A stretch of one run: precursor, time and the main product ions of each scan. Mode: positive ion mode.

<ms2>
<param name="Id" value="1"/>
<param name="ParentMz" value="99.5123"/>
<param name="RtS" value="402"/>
<mz>78.999 79.997 82.992 87.005 88.006 89.001 96.011 96.098 97.009 97.055 98.005</mz>
<intensity>14 5 5 17 31 10 19 4 100 2 20</intensity>
</ms2>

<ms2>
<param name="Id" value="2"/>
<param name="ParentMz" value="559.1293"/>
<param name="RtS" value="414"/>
<mz>93.045 223.064 224.063 226.044 270.989 281.054 292.820 300.069 301.055 316.805 319.254 356.068 357.074 357.859 373.103 399.021 401.946 559.127</mz>
<intensity>9 12 14 7 7 7 10 10 9 7 8 8 13 9 9 7 8 100</intensity>
</ms2>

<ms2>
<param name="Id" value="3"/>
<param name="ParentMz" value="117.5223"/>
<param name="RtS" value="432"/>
<mz>76.934 87.006 92.949 94.012 94.942 95.947 100.076 112.949 113.023 114.957</mz>
<intensity>73 51 37 57 100 49 41 35 49 45</intensity>
</ms2>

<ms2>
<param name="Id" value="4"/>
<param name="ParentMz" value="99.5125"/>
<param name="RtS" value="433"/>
<mz>79.019 88.004 89.002 97.010 98.007</mz>
<intensity>14 46 19 100 24</intensity>
</ms2>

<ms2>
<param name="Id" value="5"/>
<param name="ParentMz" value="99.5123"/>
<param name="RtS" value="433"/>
<mz>74.934 80.941 88.003 89.003 89.950 96.007 96.988 97.010 98.006</mz>
<intensity>5 4 14 16 4 12 3 100 23</intensity>
</ms2>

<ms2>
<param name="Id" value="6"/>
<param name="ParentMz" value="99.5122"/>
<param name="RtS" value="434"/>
<mz>78.990 87.983 88.000 90.983 96.008 97.009 98.008</mz>
<intensity>6 8 24 7 21 100 53</intensity>
</ms2>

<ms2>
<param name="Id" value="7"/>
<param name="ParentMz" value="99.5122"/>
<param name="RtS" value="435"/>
<mz>76.930 87.002 88.005 89.000 92.949 96.010 97.010 97.057 97.132 98.008</mz>
<intensity>6 11 25 7 3 6 100 4 6 27</intensity>
</ms2>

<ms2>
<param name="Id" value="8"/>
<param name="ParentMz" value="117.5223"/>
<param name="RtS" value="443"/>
<mz>76.929 93.944 94.945 112.931 112.966 114.956</mz>
<intensity>67 67 100 51 49 55</intensity>
</ms2>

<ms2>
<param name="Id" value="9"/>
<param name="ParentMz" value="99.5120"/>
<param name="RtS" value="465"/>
<mz>74.941 87.005 88.006 97.009 98.009</mz>
<intensity>7 7 10 100 9</intensity>
</ms2>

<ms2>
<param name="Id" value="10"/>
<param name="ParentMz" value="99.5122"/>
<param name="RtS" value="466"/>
<mz>74.947 83.997 88.005 97.010 98.007</mz>
<intensity>9 7 45 100 10</intensity>
</ms2>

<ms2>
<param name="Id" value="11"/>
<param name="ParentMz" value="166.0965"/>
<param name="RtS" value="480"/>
<mz>84.046 97.933 119.961 120.081 124.089 139.084 139.121 149.938 150.059 166.095</mz>
<intensity>19 5 8 8 61 11 9 7 10 100</intensity>
</ms2>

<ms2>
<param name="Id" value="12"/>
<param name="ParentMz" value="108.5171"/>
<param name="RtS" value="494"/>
<mz>82.060 97.009</mz>
<intensity>60 100</intensity>
</ms2>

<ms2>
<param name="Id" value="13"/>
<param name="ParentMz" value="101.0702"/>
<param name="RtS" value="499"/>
<mz>98.010 101.070</mz>
<intensity>10 100</intensity>
</ms2>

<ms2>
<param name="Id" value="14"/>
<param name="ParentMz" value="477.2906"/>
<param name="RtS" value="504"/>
<mz>108.048 131.086 132.050 147.116 191.065 197.128 198.082 253.039 254.043 309.102 340.783 365.168 366.169 384.184 397.808 421.227 472.483 475.395</mz>
<intensity>7 7 6 20 6 6 5 38 12 32 6 100 22 5 9 15 8 10</intensity>
</ms2>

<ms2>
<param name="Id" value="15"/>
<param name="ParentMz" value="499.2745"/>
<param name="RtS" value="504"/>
<mz>90.980 91.055 97.054 137.010 184.884 188.899 210.967 215.112 239.958 252.149 260.994 284.818 285.818 358.812 366.176 495.598 496.843 499.277</mz>
<intensity>14 12 12 8 13 8 13 10 9 11 9 38 20 9 11 9 9 100</intensity>
</ms2>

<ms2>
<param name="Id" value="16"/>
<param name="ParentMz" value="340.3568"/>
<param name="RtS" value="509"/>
<mz>81.069 88.081 102.093 123.119 148.102 165.164 192.169 265.147 276.095 321.299 338.307 338.370</mz>
<intensity>45 100 43 55 64 36 52 27 50 39 41 70</intensity>
</ms2>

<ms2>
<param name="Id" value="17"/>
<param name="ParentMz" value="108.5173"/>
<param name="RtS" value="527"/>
<mz>87.004 96.004 97.006</mz>
<intensity>100 100 86</intensity>
</ms2>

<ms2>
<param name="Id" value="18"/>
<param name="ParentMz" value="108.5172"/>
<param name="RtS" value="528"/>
<mz>96.007 98.950 106.013</mz>
<intensity>52 81 100</intensity>
</ms2>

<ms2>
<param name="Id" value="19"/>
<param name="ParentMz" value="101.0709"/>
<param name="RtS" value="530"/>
<mz>98.008 101.071</mz>
<intensity>34 100</intensity>
</ms2>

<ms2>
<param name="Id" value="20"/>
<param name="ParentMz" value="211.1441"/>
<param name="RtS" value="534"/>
<mz>86.096 98.059 138.141 142.971 150.066 151.174 153.118 154.043 154.073 168.074 172.087 190.073 211.146</mz>
<intensity>14 17 5 5 4 5 7 6 5 16 6 5 100</intensity>
</ms2>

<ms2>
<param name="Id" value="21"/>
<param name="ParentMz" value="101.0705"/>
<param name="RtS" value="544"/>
<mz>98.009 101.070</mz>
<intensity>19 100</intensity>
</ms2>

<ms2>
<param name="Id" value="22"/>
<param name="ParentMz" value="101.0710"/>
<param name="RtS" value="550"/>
<mz>100.060 100.074 100.109 101.071</mz>
<intensity>4 18 5 100</intensity>
</ms2>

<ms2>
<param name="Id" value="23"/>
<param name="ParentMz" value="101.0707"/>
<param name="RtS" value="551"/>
<mz>100.073 101.070 101.107</mz>
<intensity>12 100 6</intensity>
</ms2>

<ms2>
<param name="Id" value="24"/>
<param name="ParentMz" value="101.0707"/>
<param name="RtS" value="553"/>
<mz>98.007 101.072</mz>
<intensity>8 100</intensity>
</ms2>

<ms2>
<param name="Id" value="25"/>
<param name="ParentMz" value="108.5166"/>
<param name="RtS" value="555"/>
<mz>96.010</mz>
<intensity>100</intensity>
</ms2>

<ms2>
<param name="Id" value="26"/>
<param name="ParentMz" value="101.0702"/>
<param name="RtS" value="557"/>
<mz>98.009 101.069</mz>
<intensity>8 100</intensity>
</ms2>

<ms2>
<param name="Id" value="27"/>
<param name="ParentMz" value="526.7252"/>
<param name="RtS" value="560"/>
<mz>80.938 90.976 133.087 188.906 190.904 191.903 208.909 209.904 223.139 267.848 294.831 310.883 358.071 358.816 359.091 400.852 437.175 462.432</mz>
<intensity>9 10 9 9 100 21 22 9 8 13 9 8 8 9 9 13 13 15</intensity>
</ms2>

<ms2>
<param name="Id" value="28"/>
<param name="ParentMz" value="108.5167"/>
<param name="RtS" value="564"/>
<mz>90.904 99.141</mz>
<intensity>100 82</intensity>
</ms2>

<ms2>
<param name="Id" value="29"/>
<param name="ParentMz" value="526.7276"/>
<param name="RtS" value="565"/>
<mz>90.971 124.094 149.133 190.900 192.903 208.899 209.920 216.933 269.867 285.295 344.170 361.059 363.146 446.711 461.014 461.296 467.216 523.612</mz>
<intensity>10 13 11 100 11 10 12 15 12 12 13 18 10 14 15 15 10 9</intensity>
</ms2>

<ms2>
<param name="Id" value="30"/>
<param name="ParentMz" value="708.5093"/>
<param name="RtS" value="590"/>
<mz>251.048 327.076 328.083 383.137 439.202 440.209 495.263 496.269 551.324 552.337 607.391 608.393 663.455 664.458 665.467 706.496 706.830 708.512</mz>
<intensity>12 26 6 11 55 18 70 22 15 10 23 13 100 54 10 4 5 11</intensity>
</ms2>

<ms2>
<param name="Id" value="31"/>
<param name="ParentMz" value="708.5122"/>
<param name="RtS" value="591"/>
<mz>251.047 327.077 328.083 383.141 439.204 440.208 495.266 496.269 497.271 551.328 552.337 607.391 608.397 609.399 663.454 664.457 665.462 708.513</mz>
<intensity>5 15 2 9 18 5 36 12 2 12 3 28 10 2 100 46 9 7</intensity>
</ms2>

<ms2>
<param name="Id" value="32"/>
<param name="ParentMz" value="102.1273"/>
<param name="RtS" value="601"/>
<mz>80.994 88.022 90.001 91.003 94.997 99.003 100.005 102.128</mz>
<intensity>3 4 13 4 4 32 4 100</intensity>
</ms2>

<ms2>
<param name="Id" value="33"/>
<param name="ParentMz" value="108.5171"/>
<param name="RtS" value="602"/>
<mz>78.000 80.941 86.005 87.003 87.081 88.004 89.003 89.095 93.956 94.990 95.010 96.009 96.096 97.009 98.009 105.014 106.015 107.015</mz>
<intensity>3 2 11 74 2 3 2 2 3 2 14 100 2 27 9 21 28 4</intensity>
</ms2>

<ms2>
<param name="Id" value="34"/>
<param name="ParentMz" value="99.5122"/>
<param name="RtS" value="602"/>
<mz>74.938 76.933 78.999 87.005 88.004 89.002 90.004 90.945 96.009 97.009 98.006</mz>
<intensity>3 1 3 13 22 8 1 1 9 100 16</intensity>
</ms2>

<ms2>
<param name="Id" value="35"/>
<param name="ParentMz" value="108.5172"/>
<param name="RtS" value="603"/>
<mz>74.932 77.999 78.997 86.006 87.004 88.005 88.950 90.946 94.011 95.012 96.009 97.009 97.950 98.013 104.016 104.990 105.015 106.015</mz>
<intensity>1 3 1 17 85 3 2 1 2 16 100 14 1 8 3 2 10 9</intensity>
</ms2>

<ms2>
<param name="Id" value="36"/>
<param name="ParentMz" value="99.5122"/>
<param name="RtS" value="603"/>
<mz>74.938 76.930 79.000 79.998 87.004 88.004 89.002 90.947 92.946 94.945 96.010 97.009 98.007</mz>
<intensity>2 1 1 1 26 25 4 2 2 1 37 100 19</intensity>
</ms2>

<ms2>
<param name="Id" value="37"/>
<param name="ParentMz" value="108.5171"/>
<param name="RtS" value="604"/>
<mz>78.000 86.006 86.948 87.005 88.003 90.948 94.012 95.011 95.083 96.009 97.010 98.012 99.948 103.017 104.016 105.014 106.017 107.016</mz>
<intensity>5 16 2 96 3 1 2 24 1 100 6 5 2 2 3 14 6 2</intensity>
</ms2>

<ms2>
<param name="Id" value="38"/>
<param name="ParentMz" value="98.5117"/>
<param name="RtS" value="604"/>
<mz>78.004 82.996 86.006 86.870 86.975 87.003 87.077 88.005 89.950 90.946 95.011 96.009 97.010</mz>
<intensity>3 3 6 2 3 84 3 13 5 9 9 100 38</intensity>
</ms2>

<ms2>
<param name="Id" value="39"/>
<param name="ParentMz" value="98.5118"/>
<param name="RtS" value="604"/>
<mz>78.000 78.999 79.021 86.007 87.004 88.005 88.022 90.947 95.010 96.009 97.010</mz>
<intensity>3 2 1 7 74 10 2 2 4 100 26</intensity>
</ms2>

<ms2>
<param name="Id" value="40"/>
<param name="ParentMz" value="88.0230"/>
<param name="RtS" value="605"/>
<mz>74.932 74.995 77.997 86.006</mz>
<intensity>4 13 29 100</intensity>
</ms2>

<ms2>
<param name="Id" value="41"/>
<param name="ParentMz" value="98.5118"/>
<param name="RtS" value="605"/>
<mz>77.997 86.007 87.004 88.004 90.948 95.011 96.009 96.062 97.009</mz>
<intensity>3 4 77 3 2 4 100 1 18</intensity>
</ms2>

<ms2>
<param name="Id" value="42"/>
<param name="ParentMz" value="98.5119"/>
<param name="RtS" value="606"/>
<mz>77.999 86.006 87.004 88.005 88.026 90.947 95.012 96.009 97.010</mz>
<intensity>6 4 81 3 3 3 6 100 8</intensity>
</ms2>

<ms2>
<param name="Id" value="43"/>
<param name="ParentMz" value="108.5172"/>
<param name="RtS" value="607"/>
<mz>77.998 86.007 87.004 90.947 95.011 96.009 97.012 98.016 99.946 105.014</mz>
<intensity>5 12 90 2 20 100 1 1 2 13</intensity>
</ms2>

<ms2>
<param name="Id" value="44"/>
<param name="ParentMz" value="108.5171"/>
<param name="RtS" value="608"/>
<mz>77.999 86.006 87.004 95.012 96.009 98.014 99.946 100.013 105.014</mz>
<intensity>3 16 86 18 100 1 2 1 12</intensity>
</ms2>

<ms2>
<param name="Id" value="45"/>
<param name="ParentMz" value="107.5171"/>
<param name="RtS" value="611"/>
<mz>77.000 83.921 86.006 87.002 88.932 88.956 90.946 93.015 94.009 95.011 96.012 104.017 105.953</mz>
<intensity>5 3 73 15 22 9 6 6 4 100 13 9 3</intensity>
</ms2>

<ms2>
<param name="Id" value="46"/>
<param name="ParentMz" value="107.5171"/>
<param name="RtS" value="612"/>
<mz>77.001 84.016 86.006 87.006 88.914 88.932 89.938 89.963 90.946 93.016 95.012 96.005 97.005 104.020 105.014</mz>
<intensity>16 10 100 33 6 15 8 11 4 5 68 7 7 19 6</intensity>
</ms2>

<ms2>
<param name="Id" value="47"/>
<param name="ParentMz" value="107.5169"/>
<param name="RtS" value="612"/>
<mz>77.998 86.006 87.004 88.933 89.941 92.950 93.023 94.886 95.012 96.009 97.009 97.026 97.949 97.992 99.011 100.947 104.015 105.009</mz>
<intensity>4 82 13 19 5 3 3 4 100 35 4 4 5 3 3 4 10 3</intensity>
</ms2>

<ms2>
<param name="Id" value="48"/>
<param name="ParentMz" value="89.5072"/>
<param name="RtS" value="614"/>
<mz>77.999 86.006 87.004 88.005</mz>
<intensity>4 10 100 2</intensity>
</ms2>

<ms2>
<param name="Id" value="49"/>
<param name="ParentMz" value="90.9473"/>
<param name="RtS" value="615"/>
<mz>87.003 88.005 88.021 88.952 89.001 90.946</mz>
<intensity>100 26 30 7 19 86</intensity>
</ms2>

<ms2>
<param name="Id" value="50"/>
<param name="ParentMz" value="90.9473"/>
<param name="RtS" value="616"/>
<mz>79.000 79.019 87.004 88.003 88.024 88.964 89.004 90.947</mz>
<intensity>11 9 100 18 44 13 18 90</intensity>
</ms2>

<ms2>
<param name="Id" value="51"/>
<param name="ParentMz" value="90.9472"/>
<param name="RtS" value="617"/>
<mz>74.941 75.997 86.020 87.005 88.002 88.024 89.001 90.945</mz>
<intensity>17 15 22 59 90 43 69 100</intensity>
</ms2>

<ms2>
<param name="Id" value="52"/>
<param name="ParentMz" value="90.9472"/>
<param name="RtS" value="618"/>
<mz>74.975 78.998 79.019 81.937 84.999 87.003 88.004 88.024 88.066 88.101 89.005 90.947</mz>
<intensity>25 26 18 25 21 59 26 100 24 18 30 97</intensity>
</ms2>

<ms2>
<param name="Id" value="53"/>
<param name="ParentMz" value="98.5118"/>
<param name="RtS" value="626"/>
<mz>74.937 77.999 86.007 87.004 88.003 88.952 90.934 90.948 95.007 96.009 97.009</mz>
<intensity>2 6 8 100 6 4 2 6 6 85 8</intensity>
</ms2>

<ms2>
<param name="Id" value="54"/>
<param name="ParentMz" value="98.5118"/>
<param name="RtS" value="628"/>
<mz>86.007 87.004 88.001 90.946 96.010 96.058 97.011</mz>
<intensity>9 100 2 3 73 3 6</intensity>
</ms2>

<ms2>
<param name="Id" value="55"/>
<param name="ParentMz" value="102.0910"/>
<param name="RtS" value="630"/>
<mz>79.010 84.964 88.023 97.029 99.004 100.031 102.092</mz>
<intensity>15 9 100 91 10 10 24</intensity>
</ms2>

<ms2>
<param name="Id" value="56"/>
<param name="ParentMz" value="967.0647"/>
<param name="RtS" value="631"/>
<mz>185.947 245.941 247.937 317.941 321.925 375.406 506.748 523.960 534.789 539.523 565.972 774.303 789.993 898.729 922.010 923.009 923.090 924.001</mz>
<intensity>5 5 6 5 11 6 5 5 5 5 6 6 6 4 100 21 7 5</intensity>
</ms2>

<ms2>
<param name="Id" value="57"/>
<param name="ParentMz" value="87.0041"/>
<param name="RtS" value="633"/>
<mz>74.936</mz>
<intensity>100</intensity>
</ms2>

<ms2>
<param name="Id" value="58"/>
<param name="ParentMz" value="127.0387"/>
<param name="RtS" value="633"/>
<mz>84.079 84.960 86.989 91.052 102.972 103.944 109.028 118.943 120.957 120.980 121.959 123.960 124.022 127.040</mz>
<intensity>9 19 4 10 6 7 28 8 10 7 7 6 11 100</intensity>
</ms2>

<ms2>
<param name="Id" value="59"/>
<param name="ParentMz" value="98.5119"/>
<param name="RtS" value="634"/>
<mz>77.002 77.999 86.001 87.003 88.982 94.997 95.014 95.979 96.009 96.129 97.009</mz>
<intensity>4 5 2 55 4 5 11 4 100 5 6</intensity>
</ms2>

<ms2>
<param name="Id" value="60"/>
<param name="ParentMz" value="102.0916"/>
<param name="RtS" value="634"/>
<mz>79.017 88.023 90.949 92.948 97.028 102.090</mz>
<intensity>23 100 19 6 73 69</intensity>
</ms2>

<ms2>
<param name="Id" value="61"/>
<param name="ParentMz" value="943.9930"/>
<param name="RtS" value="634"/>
<mz>225.868 268.797 373.740 445.908 486.666 502.855 532.652 557.969 677.976 681.118 697.051 713.854 729.259 744.123 810.180 842.596 862.647 943.990</mz>
<intensity>8 6 5 11 6 5 6 5 5 7 7 6 6 5 6 6 6 100</intensity>
</ms2>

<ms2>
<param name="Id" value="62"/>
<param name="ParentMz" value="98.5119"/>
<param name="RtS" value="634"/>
<mz>77.019 86.006 87.003 89.939 90.948 95.010 96.009</mz>
<intensity>5 11 94 3 3 13 100</intensity>
</ms2>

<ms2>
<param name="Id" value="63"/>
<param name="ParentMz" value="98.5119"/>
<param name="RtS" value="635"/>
<mz>86.004 87.005 88.005 90.947 95.019 96.009 97.008</mz>
<intensity>4 70 6 9 8 100 8</intensity>
</ms2>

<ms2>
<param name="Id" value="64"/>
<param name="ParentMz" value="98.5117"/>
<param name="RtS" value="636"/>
<mz>84.942 87.003 88.023 95.013 95.054 95.126 96.009 97.012</mz>
<intensity>3 55 5 6 4 4 100 10</intensity>
</ms2>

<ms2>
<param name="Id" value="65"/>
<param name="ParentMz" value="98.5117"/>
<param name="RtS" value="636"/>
<mz>77.999 81.034 86.935 87.004 90.946 91.947 95.014 96.009 97.008</mz>
<intensity>6 4 5 71 14 4 8 100 6</intensity>
</ms2>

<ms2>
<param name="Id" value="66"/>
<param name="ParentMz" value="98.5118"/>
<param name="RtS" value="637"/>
<mz>78.002 80.977 86.006 86.975 87.004 90.945 91.938 96.008</mz>
<intensity>10 4 9 4 93 8 3 100</intensity>
</ms2>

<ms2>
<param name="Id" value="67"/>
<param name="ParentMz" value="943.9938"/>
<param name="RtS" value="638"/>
<mz>321.931 388.191 434.174 466.985 474.284 498.935 512.835 592.201 595.546 638.774 666.956 718.241 738.541 740.247 837.563 839.885 880.905 943.995</mz>
<intensity>9 8 9 8 12 9 7 11 11 9 9 16 11 7 10 10 13 100</intensity>
</ms2>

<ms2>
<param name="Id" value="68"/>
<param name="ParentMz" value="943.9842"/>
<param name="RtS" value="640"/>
<mz>394.748 430.797 435.890 460.843 530.885 556.814 568.511 602.382 618.761 620.659 654.738 688.807 756.723 782.899 887.743 904.501 922.041 943.989</mz>
<intensity>8 11 8 14 8 10 8 10 13 8 8 9 10 8 10 12 10 100</intensity>
</ms2>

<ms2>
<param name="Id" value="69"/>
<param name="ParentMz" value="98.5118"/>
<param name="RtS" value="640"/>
<mz>77.992 86.008 87.005 96.010 96.132 96.911</mz>
<intensity>5 4 100 54 3 4</intensity>
</ms2>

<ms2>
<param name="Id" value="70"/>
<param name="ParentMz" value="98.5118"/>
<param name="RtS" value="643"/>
<mz>80.013 87.004 96.010 97.010</mz>
<intensity>15 100 96 17</intensity>
</ms2>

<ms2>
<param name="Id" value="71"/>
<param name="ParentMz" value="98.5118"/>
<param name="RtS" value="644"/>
<mz>77.997 87.004 87.090 87.992 96.008 97.008</mz>
<intensity>14 93 12 13 100 8</intensity>
</ms2>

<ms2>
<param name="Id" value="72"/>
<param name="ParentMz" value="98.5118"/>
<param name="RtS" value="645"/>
<mz>77.999 83.011 86.958 87.004 90.947 96.010</mz>
<intensity>9 8 10 95 7 100</intensity>
</ms2>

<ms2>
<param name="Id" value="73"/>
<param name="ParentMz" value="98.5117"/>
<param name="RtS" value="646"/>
<mz>87.005 89.951 90.950 95.011 96.007</mz>
<intensity>100 6 4 11 80</intensity>
</ms2>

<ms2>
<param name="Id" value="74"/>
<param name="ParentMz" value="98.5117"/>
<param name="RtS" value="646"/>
<mz>77.005 80.975 82.995 86.004 87.004 88.002 88.027 95.015 96.009</mz>
<intensity>9 6 5 3 100 7 7 6 63</intensity>
</ms2>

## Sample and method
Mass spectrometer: maXis 4G
Run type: blank
Title: AMG Bloom Attack
Tags: bacteria, cultures, bloom
